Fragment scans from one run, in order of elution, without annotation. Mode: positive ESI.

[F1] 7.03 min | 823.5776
823.5764,100
819.5472,2
821.5487,1
820.5530,1
819.6238,1
89.0585,1
820.6281,1
821.4760,1

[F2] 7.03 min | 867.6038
867.6036,100
864.5762,3
863.5710,3
863.6448,2
865.5905,1
864.6588,1
85.1007,1
739.4147,1

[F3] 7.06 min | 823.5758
823.5758,100
819.5433,2
819.6231,2
820.5445,2
820.6277,1
821.5636,1
133.0848,1
706.3947,1
283.2650,1

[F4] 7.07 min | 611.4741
611.4787,100
133.0853,81
89.0584,74
177.1109,56
285.2782,36
309.2770,28
329.3079,20
415.2515,20
85.0996,20
221.1396,19
249.0426,17
265.1633,15
577.3416,13
309.1855,12
293.0731,11
283.2667,11
241.2510,11
117.0894,10
286.2835,10
608.3994,10
178.1151,9
371.2288,8
111.1125,8
310.2811,8
607.8950,8
283.1798,8
373.3121,7
197.2285,7
595.4785,7
479.3950,7
127.1454,6
205.0132,6
93.0699,6
329.2691,6
161.1201,6
416.2630,6

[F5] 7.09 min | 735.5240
735.5227,100
733.5070,2
733.4513,1
732.4989,1
732.5732,1
645.3383,1
89.0575,1

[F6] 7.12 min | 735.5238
735.5232,100
732.4984,2
733.5019,1
733.4550,1
731.5002,1

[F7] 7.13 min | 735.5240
735.5222,100
732.4955,2
733.4982,2
731.4907,1
732.5471,1

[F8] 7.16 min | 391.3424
391.3441,100
195.1239,83
89.0584,75
133.0840,59
85.0998,30
127.1510,17
183.2118,15
241.2515,14
151.0974,13
285.2792,13
177.1117,13
99.1171,12
107.0680,10
134.0892,6
191.1284,6
111.1185,5
249.0452,5
204.9818,4
256.0120,4
242.2526,4
275.0555,4
141.1624,4
327.4012,4
383.1212,4
329.3072,4
196.1404,3
229.1878,3
370.7016,3
209.1393,3
261.2438,3
267.1444,3
313.0993,3
100.1199,3
113.1283,3
155.1850,3
379.3170,3

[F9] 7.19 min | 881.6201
881.6180,100
309.2788,3
878.5513,2
877.5457,2
877.6703,2
879.5576,1
879.6146,1
878.6691,1
215.1250,1
199.1336,1
879.4731,1
878.0557,1
249.0311,1
118.0978,1
271.2607,1
880.0087,1
401.2549,1
471.2799,1
697.4545,1
877.0052,1

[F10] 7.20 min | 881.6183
881.6205,100
877.5520,2
879.5670,2
878.5500,2
878.6765,1
877.6257,1
877.6829,1
587.2211,1
310.2882,1
133.0831,1
89.0602,1
381.1234,1
309.2769,1
880.0969,1

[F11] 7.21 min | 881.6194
881.6176,100
878.5574,2
877.5633,2
879.5897,2
309.2752,1
877.6785,1
878.6420,1
215.1315,1
133.0841,1
311.2967,1
310.2831,1
283.2662,1
279.1632,1

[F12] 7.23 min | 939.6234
939.6259,100
283.2619,4
284.2675,3
935.6630,3
936.6800,2
935.6074,1
936.5952,1
683.3818,1
937.6467,1
937.5341,1
899.5328,1
935.5236,1

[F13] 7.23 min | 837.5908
837.5918,100
833.5343,2
835.5032,2
835.5722,2
834.5328,1
833.6455,1
309.2708,1
133.0850,1
651.5364,1
834.4738,1
89.0577,1
311.3027,1
177.1111,1
834.6096,1
733.3716,1
835.4367,1
577.2238,1
425.1676,1

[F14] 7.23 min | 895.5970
895.5972,100
284.2654,2
892.5573,2
891.6586,1
891.5585,1
283.2658,1
893.6202,1
892.6537,1
893.5603,1
639.3600,1
856.5090,1
184.0733,1
893.0804,1
893.0399,1

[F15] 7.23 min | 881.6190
881.6163,100
283.2622,2
877.6722,2
879.5645,1
879.6100,1
878.5518,1
878.6682,1
877.5443,1
878.0564,1
309.2729,1
133.0832,1
147.1020,1
215.1254,1
249.0372,1
452.2269,1
163.1535,1
293.0648,1
205.0200,1
723.3947,1

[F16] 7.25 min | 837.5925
837.5914,100
833.5280,2
833.6416,1
835.5277,1
834.4860,1
835.5790,1
283.2656,1
834.5452,1
205.0178,1
834.6334,1
835.9883,1
309.2792,1
249.0385,1

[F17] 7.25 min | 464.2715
464.2702,100
283.2622,23
85.1012,14
249.0416,12
205.0148,11
293.0691,10
138.0367,10
147.0396,9
83.0868,9
177.1090,9
239.2345,9
97.0992,8
81.0681,8
160.0479,8
216.9258,7
170.9090,7
160.9916,7
87.0464,6
125.1339,6
227.1085,6
425.1501,5
133.0826,5
176.9819,5
444.3438,5
127.1465,5
178.9989,5
260.1776,4
446.2429,4
451.4116,4
457.3048,4
188.9262,4
231.1349,4
303.6921,4
335.1016,4
171.0514,4
315.2435,4

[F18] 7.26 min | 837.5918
837.5920,100
833.6344,2
835.5707,1
834.5254,1
834.4913,1
835.5209,1
833.5183,1
833.5538,1
834.6403,1
651.5345,1
205.0184,1
835.4200,1
215.1300,1
309.2766,1
833.4595,1
337.0988,1
177.1096,1

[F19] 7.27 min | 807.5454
807.5458,100
283.2627,2
804.5164,2
551.3054,1
284.2643,1
803.5910,1
805.5643,1
184.0715,1
804.5919,1
805.0093,1

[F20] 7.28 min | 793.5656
793.5654,100
791.5429,2
789.6099,1
791.4608,1
283.2602,1
790.6169,1
789.4934,1
789.9919,1
790.4893,1
791.9591,1
790.9828,1
133.0845,1
297.2765,1
790.5413,1
309.2848,1
669.5018,1

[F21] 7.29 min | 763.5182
763.5185,100
283.2627,2
284.2681,1
507.2729,1
761.5108,1
760.4921,1
760.5731,1

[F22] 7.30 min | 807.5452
807.5441,100
283.2628,2
805.5210,2
805.0178,2
804.5167,2
284.2685,2
184.0742,1
551.3049,1
803.5783,1
804.5948,1
249.0437,1
309.2815,1
133.0827,1
803.5099,1

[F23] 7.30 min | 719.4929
719.4938,100
283.2632,3
717.5091,2
717.4750,1
311.2921,1
284.2704,1
463.2484,1
133.0849,1
717.4291,1
716.5464,1
716.4633,1
309.2812,1
205.0175,1
201.1130,1

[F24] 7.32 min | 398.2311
398.2303,100
283.2623,43
249.0423,31
205.0161,27
133.9689,27
239.2295,22
293.0626,22
115.9606,20
147.0380,20
284.2753,19
138.0390,18
160.0431,17
357.0195,16
335.0848,15
95.0876,13
284.2517,12
351.1086,12
116.9633,11
381.1118,11
366.9958,11
396.3631,11
226.0759,11
310.2568,11
203.0144,10
222.0206,10
294.0721,10
378.2361,10
84.0895,10
117.9581,10
195.1183,10
179.0032,10
204.0798,9
372.2730,9
223.1681,9
337.0561,9
379.6956,9

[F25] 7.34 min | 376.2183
376.2180,100
283.2581,55
293.0664,29
249.0416,25
205.0119,23
239.2395,21
284.2675,17
147.0357,14
160.0453,14
337.0958,14
248.0376,13
81.0682,10
178.9973,10
182.0592,10
85.0991,9
95.0864,9
204.0731,8
257.1024,7
351.1055,7
137.1299,7
207.0130,6
97.0989,6
249.1071,5
102.0543,5
221.2253,5
226.0897,5
247.9940,5
146.0195,5
262.0002,5
353.6817,5
146.9763,5
160.9941,5
209.0025,5
102.0407,4
157.0491,4

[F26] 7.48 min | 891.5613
891.5583,100
889.5822,20
311.2946,19
889.0776,18
312.2974,5
133.0867,2
89.0589,2
177.1094,2
888.5732,2
313.2983,1
858.5505,1
377.2236,1
541.2853,1
887.5894,1
215.1318,1
859.0674,1
887.1019,1
887.6600,1
221.1345,1
166.0883,1
881.0618,1
249.0439,1
325.2695,1
271.2677,1
160.0424,1
87.0443,1
184.0717,1
188.1042,1
337.1256,1
411.3106,1

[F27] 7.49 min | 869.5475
869.5451,100
311.2937,23
867.5710,21
867.0670,17
865.5887,7
312.2973,6
866.6140,4
866.5431,2
133.0835,2
166.0883,2
182.0575,2
204.0730,1
309.2763,1
313.3006,1
221.1389,1
89.0580,1
177.1120,1
858.5602,1
859.0645,1
160.0450,1
249.0413,1
836.5428,1
87.0429,1
283.2672,1
837.0455,1
144.0771,1
138.0400,1
866.0724,1
205.0163,1
859.5524,1

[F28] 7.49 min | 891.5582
891.5604,100
311.2944,32
889.5771,18
889.0797,13
312.3011,6
133.0848,3
865.0075,3
89.0581,3
887.5957,3
283.2649,3
309.2813,3
858.5561,2
85.1008,2
144.0783,2
249.0414,2
864.5129,2
859.0613,2
582.3563,1
888.5464,1
888.5747,1
226.0863,1
243.0370,1
469.1603,1
852.4141,1
869.5392,1
877.4968,1
347.0806,1
421.2391,1
888.4344,1
201.1635,1

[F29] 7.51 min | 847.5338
847.5330,100
311.2954,29
845.0529,17
845.5543,15
312.2980,5
89.0584,3
844.5309,3
133.0865,2
837.0440,2
177.1080,2
843.5586,1
138.0311,1
243.1515,1
815.0414,1
309.2777,1
844.9607,1
309.1876,1
166.0908,1
313.3056,1
595.3387,1
337.0970,1
836.5367,1
265.1667,1
293.0702,1
845.4518,1
355.3225,1
837.5342,1
845.6924,1
705.9019,1
283.2634,1
838.0419,1

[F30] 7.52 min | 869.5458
869.5432,100
865.6008,52
866.5931,36
867.5797,35
311.2926,28
867.0677,14
312.2922,10
133.0855,8
201.1132,8
309.2855,7
842.9910,6
89.0584,6
842.4988,4
783.0783,4
837.0352,4
381.1169,4
709.3804,4
204.0690,4
199.1307,4
825.5145,4
845.5079,4
189.1499,4
121.0987,4
391.7587,4
134.0943,4
804.0187,4
477.3546,3
866.0623,3
727.4196,3
175.1056,3
257.1092,3
826.5400,3
838.0584,3
267.1854,3
867.4456,3
207.0911,3

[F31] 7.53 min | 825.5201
825.5178,100
311.2932,30
823.5430,19
823.0430,17
312.2968,8
822.5674,8
821.5775,7
177.1126,3
133.0856,2
793.0088,2
249.0422,2
144.0750,2
409.2902,1
89.0587,1
184.0735,1
377.2191,1
138.0339,1
166.0917,1
221.1414,1
265.1664,1
313.3018,1
309.2791,1
601.2460,1
182.0581,1
822.4919,1
315.2883,1
733.3618,1

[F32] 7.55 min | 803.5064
803.5066,100
311.2933,28
801.0286,20
801.5297,18
312.2951,6
133.0838,3
89.0585,3
309.2787,2
800.5026,2
792.5170,2
770.5048,2
771.0099,2
144.0756,2
205.0140,1
799.5419,1
177.1120,1
355.3188,1
771.5134,1
799.5803,1
793.0151,1
800.0149,1
249.0441,1
265.1651,1
160.0468,1
182.0593,1
223.1299,1

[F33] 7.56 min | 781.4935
781.4929,100
311.2942,22
779.5204,14
779.0164,14
312.3015,6
777.5377,5
778.5409,5
133.0847,3
309.2766,2
770.5104,2
387.2691,1
89.0592,1
144.0775,1
182.0586,1
177.1111,1
748.9978,1
215.1253,1
779.8462,1
283.2622,1
421.2446,1
243.1527,1
777.9546,1
249.0357,1
287.1866,1
313.2962,1
309.1879,1
771.4330,1
393.2159,1

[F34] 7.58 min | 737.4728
737.4664,100
311.2949,32
734.9908,13
735.4894,12
312.2976,7
734.5279,4
733.5119,4
89.0588,3
133.0871,3
177.1096,2
199.1288,2
204.0730,2
309.2805,1
265.1665,1
309.1901,1
283.2663,1
249.0413,1
221.1430,1
421.2524,1
205.0172,1
313.2990,1
243.1456,1
293.0701,1
144.0784,1
365.2677,1
733.9675,1

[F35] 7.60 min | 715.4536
715.4533,100
311.2940,19
712.9724,17
713.4783,12
312.2952,6
712.4462,3
89.0586,2
704.4619,2
133.0842,2
177.1100,2
704.9631,1
221.1385,1
199.1260,1
313.2977,1
265.1619,1
705.4611,1
711.9376,1
283.2617,1
87.0426,1
276.1548,1
297.2756,1
243.1549,1
309.1925,1
204.0733,1

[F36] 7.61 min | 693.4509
311.2947,100
690.9634,36
691.4639,31
312.2965,22
89.0584,12
133.0862,9
690.5169,9
690.4738,8
177.1118,7
690.4280,7
689.5168,6
221.1386,6
243.1513,5
265.1681,5
682.9421,4
199.1238,4
102.0675,4
204.0703,3
309.2774,3
617.3630,3
689.4790,3
155.0993,2
144.0793,2
443.3715,2
87.0415,2
298.1718,2
313.3011,2
682.4435,2
134.0916,2

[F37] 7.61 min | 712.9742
311.2944,100
712.9745,59
312.2970,21
711.4359,12
704.4662,10
133.0833,9
89.0583,9
709.4055,8
704.9712,8
710.4155,7
309.2764,7
709.9124,6
711.0024,5
177.1126,5
687.4000,5
283.2645,4
221.1358,4
166.0902,4
710.5023,4
701.3691,4
298.6712,4
297.2797,3
313.3000,3
377.2163,3
365.2644,3
702.4766,3
215.1308,3

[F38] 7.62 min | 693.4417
693.4406,100
311.2939,23
690.9595,16
691.4666,15
312.2980,5
690.4799,4
690.4286,4
133.0858,3
177.1138,3
682.9510,3
221.1386,2
682.4470,2
89.0585,1
683.4517,1
689.4781,1
689.5253,1
309.2774,1
117.0897,1
155.1012,1
175.0965,1
265.1674,1
313.2991,1
276.1531,1
87.0426,1
365.2598,1
377.2110,1
689.9355,1
90.0630,1
182.0569,1

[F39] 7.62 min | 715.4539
715.4548,100
311.2944,24
712.9731,14
713.4758,12
312.2954,4
133.0843,3
712.4480,3
89.0584,2
704.4689,2
297.2776,2
177.1123,2
309.2793,1
704.9653,1
313.2980,1
337.0936,1
711.9393,1
713.5668,1
131.0712,1
682.9602,1
249.0429,1
188.1035,1
80.0513,1
138.0322,1
713.6171,1

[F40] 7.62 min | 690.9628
311.2953,100
690.9596,53
689.4310,28
312.2957,21
89.0588,15
687.9051,10
133.0875,9
177.1110,9
688.4947,8
682.4532,7
687.4953,6
682.9430,6
687.4048,6
687.4723,6
309.2756,5
688.4214,5
679.9678,4
232.1331,4
688.9031,4
680.4752,4
144.0749,4
313.2995,4
688.9836,3
221.1413,3
683.4542,3
219.1331,3
665.3746,3
87.0442,3
